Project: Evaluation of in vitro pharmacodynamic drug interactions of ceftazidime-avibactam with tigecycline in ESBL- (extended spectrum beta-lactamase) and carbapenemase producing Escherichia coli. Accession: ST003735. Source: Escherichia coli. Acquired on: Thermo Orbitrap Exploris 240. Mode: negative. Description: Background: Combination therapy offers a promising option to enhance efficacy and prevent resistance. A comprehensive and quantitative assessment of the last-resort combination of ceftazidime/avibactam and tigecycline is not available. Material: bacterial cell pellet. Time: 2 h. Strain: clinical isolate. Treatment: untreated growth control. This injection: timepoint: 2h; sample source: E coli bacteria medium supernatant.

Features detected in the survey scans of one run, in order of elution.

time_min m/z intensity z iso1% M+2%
1.55 247.138 1.3e5 - - -
1.55 119.025 1.2e5 - - -
1.55 743.486 1.1e5 - - -
1.55 672.956 1.0e5 - - -
1.56 91.030 1.9e6 - - -
1.56 133.052 1.9e6 1 10 -
1.56 109.041 1.8e6 - - -
1.56 201.000 1.5e6 - - -
1.56 118.041 1.3e6 - - -
1.56 124.052 1.2e6 - - -
1.56 90.010 1.1e6 - - -
1.56 65.999 7.8e5 - - -
1.56 82.041 7.4e5 - - -
1.56 122.036 7.0e5 - - -
1.56 99.020 6.8e5 - - -
1.56 108.020 6.8e5 - - -
1.56 116.026 6.4e5 - - -
1.56 134.036 5.8e5 - - -
1.56 158.047 5.6e5 - - -
1.56 138.067 4.4e5 - - -
1.56 845.657 4.3e5 1 48 -
1.56 149.047 3.1e5 - - -
1.56 108.057 2.8e5 - - -
1.56 273.134 2.8e5 - - -
1.56 327.164 2.2e5 - - -
1.56 87.009 1.4e5 - - -
1.56 136.991 1.3e5 - - -
1.56 193.087 8.2e4 - - -
1.56 158.127 7.7e4 - - -
1.57 209.155 1.5e6 1 14 -
1.57 269.140 1.4e6 1 15 -
1.57 763.513 2.4e5 1 73 -
1.57 645.449 1.7e5 - - -
1.57 72.993 1.7e5 - - -
1.57 75.009 1.4e5 - - -
1.58 116.935 2.1e6 - - -
1.58 730.540 2.1e6 1 51 14
1.58 197.082 2.0e6 - - -
1.58 509.288 1.6e6 - - -
1.58 674.476 1.6e6 1 41 -
1.58 700.491 1.5e6 1 38 -
1.58 130.931 1.3e6 - - -
1.58 206.960 1.3e6 - - -
1.58 149.945 1.3e6 - - -
1.58 85.030 1.3e6 - - -
1.58 101.025 1.2e6 - - -
1.58 187.134 1.2e6 - - -
1.58 125.900 1.2e6 - - -
1.58 686.476 1.2e6 1 65 -
1.58 313.036 1.2e6 - - -
1.58 483.273 1.1e6 - - -
1.58 459.206 1.1e6 - - -
1.58 676.492 1.1e6 1 53 -
1.58 103.957 9.9e5 - - -
1.58 76.500 9.6e5 - - -
1.58 409.237 9.3e5 - - -
1.58 227.129 8.3e5 - - -
1.58 481.257 8.0e5 - - -
1.58 125.899 7.9e5 - - -
1.58 216.994 7.5e5 - - -
1.58 634.445 7.4e5 1 39 -
1.58 248.080 6.4e5 - - -
1.58 169.087 5.6e5 - - -
1.58 167.038 5.3e5 - - -
1.58 79.615 5.2e5 - - -
1.58 78.057 5.2e5 - - -
1.58 201.150 4.9e5 - - -
1.58 199.098 4.2e5 - - -
1.58 257.140 4.0e5 - - -
1.58 215.129 3.6e5 - - -
1.58 285.134 3.5e5 - - -
1.58 241.031 3.5e5 - - -
1.58 211.098 3.4e5 - - -
1.58 756.554 3.4e5 1 43 -
1.58 229.145 3.0e5 - - -
1.58 267.091 2.9e5 - - -
1.58 245.140 2.9e5 - - -
1.58 217.145 2.7e5 - - -
1.58 155.072 2.7e5 - - -
1.58 197.118 2.7e5 - - -
1.58 127.077 2.7e5 - - -
1.58 211.134 2.4e5 - - -
1.58 76.611 2.2e5 - - -
1.58 648.460 2.2e5 - - -
1.58 225.113 2.2e5 - - -
1.58 243.160 2.2e5 - - -
1.58 183.139 2.1e5 - - -
1.58 213.113 2.0e5 - - -
1.58 79.391 1.8e5 - - -
1.58 379.217 1.7e5 - - -
1.58 391.180 1.6e5 - - -
1.58 259.119 1.5e5 - - -
1.58 295.182 1.4e5 - - -
1.58 225.150 1.3e5 - - -
1.59 177.092 2.0e6 - - -
1.59 303.766 2.0e6 - - -
1.59 236.879 1.8e6 - - -
1.59 101.061 1.7e6 - - -
1.59 238.877 1.6e6 - - -
1.59 216.830 1.5e6 - - -
1.59 173.118 1.5e6 1 12 -
1.59 203.869 1.4e6 - - -
1.59 305.763 1.2e6 - - -
1.59 205.867 1.2e6 - - -
1.59 301.768 1.2e6 - - -
1.59 478.294 1.1e6 1 26 -
1.59 403.662 9.9e5 - - -
1.59 401.664 9.8e5 - - -
1.59 266.075 9.3e5 - - -
1.59 157.087 8.0e5 1 5 -
1.59 283.907 6.5e5 - - -
1.59 285.905 6.3e5 - - -
1.59 183.103 6.2e5 - - -
1.59 464.279 5.9e5 1 26 -
1.59 245.845 5.8e5 - - -
1.59 251.059 5.5e5 - - -
1.59 247.843 5.3e5 - - -
1.59 271.888 5.1e5 - - -
1.59 371.117 4.8e5 - - -
1.59 269.890 4.8e5 - - -
1.59 71.014 4.6e5 - - -
1.59 105.955 3.7e5 - - -
1.59 127.897 3.6e5 - - -
1.59 294.870 3.6e5 - - -
1.59 292.872 3.3e5 - - -
1.59 169.098 3.1e5 - - -
1.59 143.071 2.5e5 - - -
1.59 201.113 2.5e5 - - -
1.59 275.011 2.4e5 - - -
1.59 171.958 2.3e5 - - -
1.59 218.828 2.3e5 - - -
1.59 205.087 2.1e5 - - -
1.59 203.940 1.9e5 - - -
1.59 239.970 1.8e5 - - -
1.59 156.912 1.6e5 - - -
1.59 195.969 1.4e5 - - -
1.59 204.124 1.3e5 - - -
1.60 310.733 2.0e6 - - -
1.60 225.796 1.6e6 - - -
1.60 450.263 1.2e6 1 20 -
1.60 316.727 9.9e5 - - -
1.60 227.794 3.6e5 - - -
1.60 241.083 3.1e5 - - -
1.60 136.863 2.4e5 - - -
1.61 61.988 1.3e6 - - -
1.61 141.017 8.9e5 - - -
1.61 452.279 6.5e5 - - -
1.61 214.145 7.8e4 - - -
1.62 109.041 7.4e5 - - -
1.62 87.045 5.8e5 - - -
1.62 132.057 4.6e5 - - -
1.62 120.057 3.1e5 - - -
1.62 159.068 2.6e5 - - -
1.62 157.052 2.3e5 - - -
1.62 90.010 2.0e5 - - -
1.62 134.036 1.8e5 - - -
1.62 147.068 1.8e5 - - -
1.62 136.052 1.7e5 - - -
1.62 150.067 1.7e5 - - -
1.62 122.036 1.5e5 - - -
1.62 134.072 1.3e5 - - -
1.62 158.871 1.3e5 - - -
1.62 96.057 1.2e5 - - -
1.62 144.057 1.1e5 - - -
1.62 107.025 9.4e4 - - -
1.62 93.009 8.4e4 - - -
1.62 108.057 7.1e4 - - -
1.63 171.832 3.0e5 - - -
1.63 412.319 8.3e4 - - -
1.64 249.136 8.0e5 1 12 -
1.64 129.019 2.9e5 - - -
1.64 173.084 1.4e5 - - -
1.64 137.025 9.0e4 - - -
1.64 227.105 7.0e4 - - -
1.65 134.895 3.7e5 - - -
1.65 196.071 1.5e5 - - -
1.65 136.892 1.1e5 - - -
1.66 61.988 2.1e6 - - -
1.66 163.908 1.2e5 - - -
1.68 91.055 2.6e5 - - -
1.69 163.040 1.5e6 1 9 -
1.69 130.059 3.8e5 1 10 -
1.69 422.255 7.2e4 - - -
1.70 186.114 3.2e5 1 9 -
1.70 173.829 1.5e5 - - -
1.71 167.837 1.2e6 - - -
1.71 112.017 2.2e5 - - -
1.71 245.029 1.8e5 - - -
1.71 193.023 1.1e5 - - -
1.71 153.023 1.1e5 - - -
1.71 269.070 8.4e4 - - -
1.72 169.834 1.1e6 - - -
1.72 103.040 7.7e4 - - -
1.74 163.084 9.2e4 - - -
1.74 133.052 8.1e4 - - -
1.75 180.034 1.1e5 - - -
1.75 285.146 8.9e4 - - -
1.76 160.936 8.3e4 - - -
1.77 61.018 2.0e6 - - -
1.77 136.863 2.4e5 - - -
